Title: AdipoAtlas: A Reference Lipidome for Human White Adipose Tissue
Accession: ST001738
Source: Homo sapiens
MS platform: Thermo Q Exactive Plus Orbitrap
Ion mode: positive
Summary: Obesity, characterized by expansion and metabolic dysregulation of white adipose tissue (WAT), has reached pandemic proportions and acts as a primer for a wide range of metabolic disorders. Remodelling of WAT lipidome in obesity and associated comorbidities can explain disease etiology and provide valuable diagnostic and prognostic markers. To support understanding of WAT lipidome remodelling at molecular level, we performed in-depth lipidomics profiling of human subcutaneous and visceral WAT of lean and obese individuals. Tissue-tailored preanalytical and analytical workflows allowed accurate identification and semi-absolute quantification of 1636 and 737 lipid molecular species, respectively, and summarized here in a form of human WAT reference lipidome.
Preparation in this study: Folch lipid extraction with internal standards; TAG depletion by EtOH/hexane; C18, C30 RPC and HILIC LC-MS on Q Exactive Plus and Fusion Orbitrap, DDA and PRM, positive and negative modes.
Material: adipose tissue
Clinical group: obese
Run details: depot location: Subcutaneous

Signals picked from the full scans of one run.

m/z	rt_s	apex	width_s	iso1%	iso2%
145.122	6	5.3e5	28	10	-
157.122	6	5.1e5	29	-	-
115.039	7	8.6e5	29	-	-
225.043	9	3.6e6	8	-	-
159.030	9	3.1e6	8	8	-
149.023	9	1.1e6	7	-	-
137.132	9	5.1e5	28	-	-
160.023	10	2.2e6	3	-	-
117.091	11	5.9e5	28	-	-
130.086	12	5.1e5	19	-	-
214.084	12	2.0e6	10	-	-
225.043	13	3.7e6	7	-	-
100.076	13	2.6e6	8	-	-
216.096	13	1.5e6	30	12	5
119.086	13	1.4e6	6	-	-
127.112	13	7.9e5	14	-	-
160.023	13	2.0e6	5	-	-
214.070	13	1.9e6	5	-	-
214.095	13	1.8e6	12	-	-
113.060	13	1.0e6	9	-	-
170.027	15	1.6e6	7	-	-
170.027	17	1.5e6	2	-	-
125.096	17	8.3e5	7	-	-
139.112	17	7.9e5	6	-	-
119.086	18	1.4e6	3	-	-
297.082	19	4.6e6	29	-	-
109.029	19	1.9e6	10	-	-
210.058	19	1.5e6	44	-	-
101.024	19	1.3e6	7	-	-
109.102	19	1.3e6	8	-	-
125.096	19	8.6e5	12	-	-
111.081	19	7.7e5	29	-	-
125.060	19	7.4e5	29	-	-
127.075	19	7.3e5	16	-	-
127.112	19	7.2e5	7	-	-
121.101	19	6.7e5	29	-	-
113.024	19	6.4e5	21	-	-
113.096	19	6.4e5	24	-	-
371.101	19	6.4e5	29	32	-
125.023	19	5.7e5	12	10	-
115.112	19	5.3e5	29	-	-
160.023	19	2.0e6	6	-	-
170.027	19	1.8e6	3	8	-
129.091	19	1.1e6	10	-	-
113.060	19	1.0e6	9	-	-
115.076	19	8.1e5	10	-	-
111.044	19	8.0e5	13	-	-
123.117	19	7.7e5	22	-	-
114.074	19	7.6e5	28	-	-
155.070	19	5.6e5	15	-	-
208.043	21	7.7e5	4	13	-
225.043	21	4.2e6	6	6	11
100.076	22	2.7e6	7	-	-
160.023	22	2.2e6	9	-	-
216.094	22	1.1e6	30	-	-
214.095	22	1.9e6	6	-	-
170.027	22	1.9e6	7	-	-
214.070	22	1.7e6	14	-	-
115.076	24	9.4e5	8	-	-
139.112	24	7.6e5	10	-	-
214.084	24	2.0e6	11	-	-
207.032	24	7.5e5	27	-	-
225.061	25	4.5e6	3	-	-
159.030	25	3.3e6	13	-	-
214.085	25	2.5e6	7	-	-
215.087	25	1.1e6	21	-	-
107.086	25	6.1e5	27	-	-
214.097	25	7.8e5	2	-	-
215.089	27	2.2e6	22	-	-
119.086	27	1.5e6	3	-	-
149.023	27	1.2e6	7	-	-
101.024	27	1.1e6	8	-	-
113.060	27	8.1e5	4	-	-
109.029	28	1.6e6	7	-	-
159.138	28	9.7e5	2	-	-
121.065	28	8.8e5	10	-	-
299.079	28	5.9e5	28	-	-
214.095	28	1.8e6	7	-	-
170.027	28	1.5e6	3	10	-
127.112	28	7.5e5	8	-	-
214.097	28	7.4e5	5	-	-
215.095	28	6.6e5	3	15	-
208.043	28	6.1e5	4	-	-
141.959	29	3.3e6	3	-	-
103.956	29	2.7e6	22	-	-
105.954	29	1.3e6	7	-	-
140.996	29	1.1e6	2	-	-
102.092	30	3.0e6	2	-	-
259.148	30	2.2e6	2	10	-
100.076	30	5.0e6	6	-	-
102.128	30	1.9e6	3	8	-
167.154	30	1.2e6	2	-	-
113.108	30	9.1e5	2	-	-
115.123	30	7.7e5	2	-	-
143.154	30	5.5e5	2	-	-
116.107	30	5.4e5	2	-	-
125.986	33	1.5e6	6	5	-
118.065	34	2.2e6	12	-	-
125.986	37	1.5e6	3	-	-
114.092	37	6.6e5	9	-	-
114.092	39	7.4e5	9	-	-
101.080	39	5.8e5	12	-	-
125.986	40	1.5e6	4	-	-
199.189	41	1.1e6	3	8	-
101.080	42	5.7e5	16	7	-
220.935	42	5.6e5	22	4	-
125.986	43	1.4e6	3	-	-
216.085	44	5.1e6	13	-	-
288.922	44	6.4e5	23	5	-
214.084	45	7.3e5	9	-	-
125.986	45	1.5e6	6	-	-
210.058	47	1.2e6	207	14	-
167.013	47	1.1e6	24	6	-
214.095	48	7.2e5	7	-	-
121.966	48	6.8e5	9	-	-
214.084	51	6.8e5	6	-	-
177.055	51	6.7e5	27	-	-
125.986	51	1.5e6	4	-	-
439.608	56	1.9e6	8	61	-
529.807	56	8.8e5	9	47	-
572.022	56	7.3e5	8	-	-
469.963	56	5.9e5	2	-	-
448.608	56	5.8e5	3	91	-
498.310	57	4.8e6	9	78	-
468.959	57	4.3e6	10	74	-
236.072	57	2.9e6	8	-	-
454.952	57	1.1e6	9	-	-
635.873	57	9.5e5	8	-	-
573.833	57	7.9e5	7	-	-
144.063	57	6.9e5	4	-	-
513.989	57	6.0e5	5	-	-
563.346	57	2.5e6	7	-	-
432.742	57	1.3e6	5	-	-
505.771	57	1.1e6	4	-	-
410.729	57	1.0e6	5	-	-
485.781	57	1.0e6	8	-	-
417.719	57	9.9e5	4	-	-
421.751	57	9.7e5	8	-	-
527.785	57	9.6e5	4	-	-
393.228	57	9.0e5	9	-	-
571.810	57	8.2e5	4	-	-
383.214	57	7.6e5	11	-	-
463.283	57	7.0e5	10	80	-
617.859	57	6.6e5	4	-	-
386.740	57	6.4e5	5	-	-
206.894	57	6.2e5	3	-	-
488.629	57	5.8e5	2	-	-
483.635	58	5.3e6	8	68	-
352.897	58	4.8e6	5	-	-
452.779	58	2.6e6	9	-	-
716.435	58	2.5e6	8	81	-
437.254	58	2.0e6	8	41	-
485.286	58	2.0e6	5	72	-
591.346	58	2.0e6	9	71	-
423.737	58	1.9e6	5	-	-
514.637	58	1.6e6	5	69	-
422.882	58	1.3e6	4	-	-
243.942	58	1.2e6	6	-	-
337.700	58	1.2e6	5	-	-
229.091	58	1.1e6	9	-	-
107.967	58	1.0e6	5	-	-
443.764	58	1.0e6	8	-	-
487.790	58	9.1e5	6	-	-
543.988	58	7.4e5	5	-	-
760.822	58	7.1e5	4	-	-
315.204	58	6.9e5	7	-	-
615.837	58	6.2e5	3	-	-
566.889	58	5.5e6	5	15	-
420.885	58	4.7e6	4	-	-
512.986	58	4.6e6	7	68	-
218.920	58	4.4e6	5	-	-
586.834	58	4.2e6	4	51	-
564.821	58	3.8e6	5	62	-
454.284	58	3.8e6	8	54	-
525.307	58	3.5e6	8	40	-
542.808	58	3.5e6	4	53	-
608.847	58	3.3e6	5	62	-
630.860	58	3.3e6	4	68	-
488.872	58	3.0e6	4	-	-
520.795	58	2.8e6	5	71	-
652.873	58	2.8e6	5	54	-
379.711	58	2.6e6	6	41	-
499.962	58	2.5e6	3	58	-
498.782	58	2.4e6	6	56	-
702.863	58	2.4e6	4	-	-
569.333	58	2.3e6	8	64	-
346.222	58	2.1e6	9	-	-
556.860	58	1.9e6	4	-	-
470.611	58	1.9e6	6	92	-
455.935	58	1.9e6	4	54	-
613.359	58	1.8e6	8	61	-
609.309	58	1.8e6	6	37	-
469.628	58	1.8e6	8	-	-
557.012	58	1.7e6	7	72	-
571.687	58	1.6e6	7	-	-
653.335	58	1.5e6	5	-	-
407.189	58	1.5e6	7	-	-
284.910	58	1.5e6	5	-	-
622.364	58	1.4e6	7	-	-
624.847	58	1.3e6	5	-	-
445.750	58	1.3e6	4	-	-
657.385	58	1.2e6	9	-	-
243.685	58	1.1e6	9	-	-
651.900	58	1.1e6	4	-	-
838.838	58	1.1e6	4	-	-
399.738	58	1.1e6	6	-	-
692.834	58	1.1e6	4	-	-
347.209	58	1.1e6	9	-	-
549.797	58	1.1e6	5	-	-
381.726	58	1.0e6	6	-	-
359.713	58	1.0e6	7	-	-
531.325	58	9.9e5	7	-	-
633.338	58	9.5e5	4	-	-
483.758	58	9.4e5	5	-	-
906.825	58	9.3e5	4	-	-
545.285	58	9.0e5	4	-	-
477.959	58	8.8e5	10	-	-
194.118	58	8.7e5	12	-	-
427.240	58	8.3e5	4	-	-
463.768	58	7.6e5	4	-	-
441.755	58	7.5e5	6	-	-
718.912	58	7.4e5	4	-	-
189.073	58	7.4e5	9	-	-
529.647	58	7.1e5	5	-	-
492.635	58	7.0e5	7	89	-
478.844	58	6.9e5	3	-	-
203.089	58	6.3e5	9	-	-
388.716	58	6.3e5	7	-	-
583.294	58	6.2e5	2	-	-
467.763	58	6.1e5	6	-	-
192.123	58	5.3e5	12	-	-
317.143	59	4.8e6	8	-	-
694.422	59	4.5e6	7	74	-
246.206	59	4.5e6	8	17	-
273.117	59	4.4e6	9	-	-
114.067	59	4.3e6	11	-	-
159.028	59	4.2e6	13	-	-
361.169	59	4.0e6	8	15	57
634.876	59	3.9e6	5	47	-
527.661	59	3.1e6	8	78	-
333.207	59	2.9e6	10	-	-
736.432	59	2.7e6	7	36	-
547.320	59	2.7e6	9	50	-
408.251	59	2.7e6	9	38	-
481.280	59	2.6e6	9	43	-
326.709	59	2.5e6	8	32	-
459.267	59	2.5e6	7	39	-
565.283	59	2.3e6	5	31	-
357.698	59	2.2e6	5	-	-
401.724	59	2.2e6	5	39	-
345.152	59	2.1e6	5	-	-
348.722	59	2.1e6	9	42	-
476.769	59	2.0e6	5	50	-
132.077	59	1.9e6	12	-	-
405.195	59	1.8e6	7	-	-
481.262	59	1.8e6	4	-	-
525.288	59	1.8e6	5	-	-
738.448	59	1.7e6	6	61	-
390.733	59	1.6e6	7	43	-
354.894	59	1.6e6	5	-	-
335.685	59	1.6e6	5	-	-
415.241	59	1.5e6	9	41	-
770.850	59	1.4e6	5	-	-
367.207	59	1.3e6	10	-	-
323.181	59	1.3e6	11	-	-
454.755	59	1.2e6	5	90	-
304.696	59	1.1e6	8	-	-
449.222	59	1.1e6	4	-	-
593.824	59	1.1e6	7	-	-
350.196	59	1.1e6	9	-	-
412.746	59	1.1e6	5	-	-
406.236	59	1.0e6	10	-	-
551.820	59	1.0e6	8	-	-
666.391	59	1.0e6	6	-	-
451.215	59	9.9e5	6	-	-
679.397	59	9.6e5	8	73	-
441.260	59	9.4e5	7	72	-
461.745	59	9.2e5	5	-	-
507.794	59	8.6e5	6	-	-
589.312	59	8.5e5	4	-	-
710.416	59	8.1e5	7	-	-
760.461	59	7.9e5	8	-	-
567.299	59	7.9e5	4	-	-
327.171	59	7.8e5	5	-	-
586.362	59	7.7e5	8	-	-
509.804	59	7.4e5	7	-	-
229.155	59	7.4e5	9	-	-
495.241	59	7.3e5	9	-	-
532.297	59	6.3e5	9	-	-
471.266	59	6.0e5	8	-	-
531.817	59	5.8e5	6	103	-
319.136	59	5.3e6	7	14	-
155.054	59	5.1e6	9	-	-
452.278	59	4.8e6	10	12	-
349.183	59	4.5e6	5	13	-
185.065	59	3.2e6	9	-	-
503.294	59	3.0e6	8	41	-
136.048	59	2.9e6	8	-	-
393.209	59	2.9e6	6	-	-
490.286	59	2.8e6	8	25	-
423.275	59	2.6e6	7	38	-
297.154	59	2.6e6	10	-	-
521.257	59	2.5e6	5	-	-
487.299	59	2.4e6	8	58	-
433.204	59	2.4e6	5	-	-
534.312	59	2.4e6	8	-	-
477.231	59	2.3e6	6	-	-
437.236	59	2.0e6	5	-	-
674.886	59	1.7e6	6	59	-
513.654	59	1.6e6	7	-	-
696.437	59	1.6e6	7	-	-
578.338	59	1.6e6	9	-	-
301.126	59	1.5e6	8	-	-
509.312	59	1.5e6	9	-	-
780.458	59	1.4e6	8	50	-
569.315	59	1.3e6	4	-	-
485.358	59	1.3e6	7	-	-
445.288	59	1.3e6	8	57	-
530.281	59	1.2e6	10	-	-
618.333	59	1.1e6	5	-	-
300.700	59	1.1e6	6	-	-
375.763	59	1.1e6	10	-	-
364.225	59	1.1e6	8	-	-
696.899	59	1.0e6	5	-	-
323.170	59	1.0e6	12	-	-
189.052	59	1.0e6	8	-	-
134.118	59	9.9e5	8	-	-
465.778	59	9.2e5	8	-	-
450.262	59	9.2e5	7	-	-
377.725	59	9.0e5	9	-	-
362.210	59	8.9e5	4	-	-
613.341	59	8.7e5	6	-	-
488.295	59	8.6e5	9	-	-
541.835	59	7.9e5	6	-	-
360.238	59	7.7e5	8	-	-
253.066	59	7.1e5	7	-	-
563.848	59	6.6e5	7	-	-
181.010	59	6.4e5	8	-	-
488.270	59	6.4e5	11	-	-
473.619	59	6.4e5	5	-	-
592.317	59	6.2e5	4	-	-
754.442	59	6.0e5	5	-	-
247.115	59	5.9e5	3	-	-
425.267	59	5.9e5	7	-	-
411.222	59	5.5e5	8	-	-
402.233	60	5.8e6	8	16	-
428.249	60	5.8e6	9	15	-
379.249	60	5.0e6	8	35	-
692.406	60	4.6e6	9	35	-
335.222	60	4.6e6	9	40	-
253.128	60	4.3e6	12	15	-
270.155	60	4.1e6	11	-	-
465.286	60	3.9e6	10	51	-
446.259	60	3.8e6	8	18	-
652.411	60	3.1e6	8	43	-
401.262	60	3.1e6	9	42	-
327.201	60	3.0e6	10	18	-
368.720	60	2.8e6	9	32	-
242.925	60	2.1e6	6	-	-
389.178	60	2.0e6	7	-	-
386.238	60	2.0e6	11	-	-
324.694	60	2.0e6	10	43	-
204.123	60	1.7e6	11	-	-
140.105	60	1.5e6	5	-	-
411.234	60	1.4e6	8	-	-
574.307	60	1.3e6	9	-	-
235.238	60	1.2e6	6	-	-
313.209	60	1.2e6	5	-	-
529.313	60	1.2e6	8	-	-
599.390	60	1.1e6	8	-	-
442.228	60	1.1e6	8	-	-
367.196	60	1.1e6	10	-	-
486.254	60	1.1e6	10	-	-
102.128	60	1.0e6	15	-	-
177.112	60	1.0e6	11	-	-
139.050	60	9.4e5	10	-	-
371.227	60	9.3e5	9	-	-
494.288	60	9.0e5	7	-	-
460.254	60	8.0e5	7	-	-
106.087	60	7.7e5	11	-	-
824.484	60	7.6e5	8	-	-
439.732	60	7.4e5	4	-	-
539.267	60	7.3e5	4	-	-
662.359	60	6.8e5	8	-	-
279.155	60	6.8e5	11	-	-
355.712	60	6.8e5	8	-	-
138.091	60	6.3e5	9	-	-
384.223	60	4.1e6	10	17	-
248.222	60	3.8e6	11	-	-
272.186	60	3.7e6	9	-	-
346.707	60	3.4e6	9	-	-
201.073	60	2.9e6	7	-	-
133.086	60	2.8e6	22	-	-
209.102	60	2.8e6	12	-	-
228.121	60	1.4e6	11	-	-
333.709	60	1.3e6	8	-	-
221.170	60	1.3e6	8	-	-
298.150	60	1.1e6	8	-	-
341.180	60	1.0e6	9	-	-
270.978	60	9.0e5	6	-	-
